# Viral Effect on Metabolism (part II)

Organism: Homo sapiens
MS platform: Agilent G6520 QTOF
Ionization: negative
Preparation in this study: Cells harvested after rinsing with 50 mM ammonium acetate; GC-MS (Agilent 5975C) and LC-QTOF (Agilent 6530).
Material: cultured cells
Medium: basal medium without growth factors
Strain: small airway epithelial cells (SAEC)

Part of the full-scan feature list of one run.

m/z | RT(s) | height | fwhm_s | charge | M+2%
134.036 | 1073 | 1.5e3 | 11 | - | -
196.037 | 1073 | 1.5e3 | 11 | - | -
275.107 | 1073 | 9.7e2 | 9 | - | -
176.929 | 1074 | 9.8e2 | 99 | - | -
130.993 | 1074 | 9.1e2 | 40 | - | -
291.215 | 1074 | 8.5e2 | 46 | - | -
234.998 | 1074 | 7.7e2 | 9 | - | -
285.048 | 1075 | 1.4e3 | 8 | - | -
219.017 | 1075 | 1.1e3 | 13 | - | -
417.092 | 1075 | 8.1e2 | 13 | - | -
195.032 | 1075 | 7.4e2 | 40 | - | -
764.044 | 1076 | 1.4e3 | 11 | - | -
583.343 | 1076 | 1.4e3 | 31 | - | -
111.007 | 1076 | 9.7e2 | 11 | - | -
280.981 | 1076 | 9.2e2 | 14 | - | -
300.014 | 1076 | 8.1e2 | 13 | - | -
409.279 | 1077 | 1.3e3 | 47 | - | -
764.050 | 1077 | 1.1e3 | 14 | - | -
192.068 | 1077 | 1.1e3 | 98 | - | -
205.052 | 1077 | 8.3e2 | 36 | - | -
430.244 | 1077 | 8.3e2 | 15 | - | -
129.019 | 1078 | 9.6e2 | 9 | - | -
417.269 | 1079 | 9.2e2 | 40 | - | -
445.294 | 1079 | 8.1e2 | 9 | - | -
780.026 | 1081 | 1.3e3 | 38 | - | -
419.274 | 1081 | 1.2e3 | 59 | - | -
624.408 | 1081 | 1.1e3 | 74 | - | -
253.216 | 1081 | 9.3e2 | 101 | - | -
325.017 | 1082 | 8.1e2 | 16 | - | -
706.993 | 1083 | 8.8e2 | 93 | - | -
220.887 | 1083 | 7.7e2 | 14 | - | -
477.326 | 1085 | 1.1e3 | 34 | - | -
98.952 | 1085 | 8.4e2 | 84 | - | -
134.971 | 1085 | 7.6e2 | 16 | - | -
220.064 | 1086 | 8.0e2 | 26 | - | -
132.996 | 1087 | 1.1e3 | 57 | - | -
210.917 | 1088 | 1.4e3 | 37 | - | -
474.284 | 1088 | 9.0e2 | 23 | - | -
499.279 | 1088 | 8.1e2 | 9 | - | -
489.289 | 1089 | 1.4e3 | 21 | - | -
198.954 | 1089 | 1.1e3 | 10 | - | -
431.274 | 1089 | 8.4e2 | 21 | - | -
406.249 | 1089 | 8.1e2 | 70 | - | -
222.941 | 1090 | 9.4e2 | 10 | - | -
192.903 | 1090 | 8.1e2 | 18 | - | -
404.232 | 1091 | 1.1e3 | 74 | - | -
275.105 | 1091 | 8.9e2 | 13 | - | -
259.921 | 1091 | 7.6e2 | 33 | - | -
241.219 | 1092 | 1.1e3 | 15 | - | -
137.936 | 1092 | 9.2e2 | 8 | - | -
492.332 | 1092 | 8.2e2 | 16 | - | -
209.067 | 1093 | 9.9e2 | 10 | - | -
257.927 | 1094 | 7.9e2 | 7 | - | -
391.248 | 1095 | 1.5e3 | 15 | - | -
462.284 | 1095 | 7.5e2 | 11 | - | -
584.335 | 1095 | 7.5e2 | 41 | - | -
608.384 | 1096 | 1.1e3 | 30 | - | -
475.302 | 1096 | 1.0e3 | 27 | - | -
448.271 | 1097 | 1.3e3 | 121 | - | -
474.278 | 1097 | 1.0e3 | 7 | - | -
347.211 | 1098 | 1.2e3 | 47 | - | -
415.273 | 1098 | 7.7e2 | 5 | - | -
175.163 | 1099 | 1.1e3 | 205 | - | -
134.970 | 1099 | 8.2e2 | 17 | - | -
271.080 | 1099 | 7.9e2 | 34 | - | -
625.401 | 1099 | 7.4e2 | 18 | - | -
489.278 | 1100 | 1.4e3 | 10 | - | -
490.303 | 1101 | 8.5e2 | 18 | - | -
474.286 | 1102 | 1.0e3 | 19 | - | -
132.998 | 1102 | 7.8e2 | 8 | - | -
423.276 | 1103 | 1.5e3 | 53 | - | -
624.407 | 1103 | 9.9e2 | 36 | - | -
1034.994 | 1104 | 1.6e3 | 8 | - | -
957.972 | 1104 | 1.5e3 | 4 | - | -
1177.235 | 1104 | 1.2e3 | 8 | - | -
281.249 | 1104 | 1.1e3 | 44 | - | -
325.021 | 1104 | 8.5e2 | 22 | - | -
321.195 | 1104 | 7.8e2 | 30 | - | -
230.994 | 1105 | 7.8e2 | 13 | - | -
419.271 | 1107 | 1.1e3 | 25 | - | -
592.328 | 1107 | 8.3e2 | 26 | - | -
186.994 | 1108 | 1.0e3 | 9 | - | -
196.993 | 1108 | 9.9e2 | 29 | - | -
278.153 | 1108 | 8.5e2 | 48 | - | -
462.284 | 1108 | 7.6e2 | 11 | - | -
391.251 | 1109 | 1.4e3 | 115 | - | -
417.269 | 1109 | 9.7e2 | 104 | - | -
263.037 | 1110 | 1.1e3 | 26 | - | -
291.214 | 1110 | 7.6e2 | 29 | - | -
325.016 | 1111 | 9.4e2 | 24 | - | -
330.989 | 1111 | 7.8e2 | 13 | - | -
463.296 | 1112 | 1.7e3 | 10 | - | -
436.282 | 1112 | 8.8e2 | 49 | - | -
431.278 | 1113 | 7.6e2 | 17 | - | -
192.903 | 1114 | 9.2e2 | 47 | - | -
230.989 | 1114 | 9.1e2 | 20 | - | -
180.994 | 1115 | 1.1e3 | 38 | - | -
186.987 | 1115 | 1.0e3 | 33 | - | -
263.037 | 1115 | 8.7e2 | 12 | - | -
188.938 | 1115 | 8.2e2 | 15 | - | -
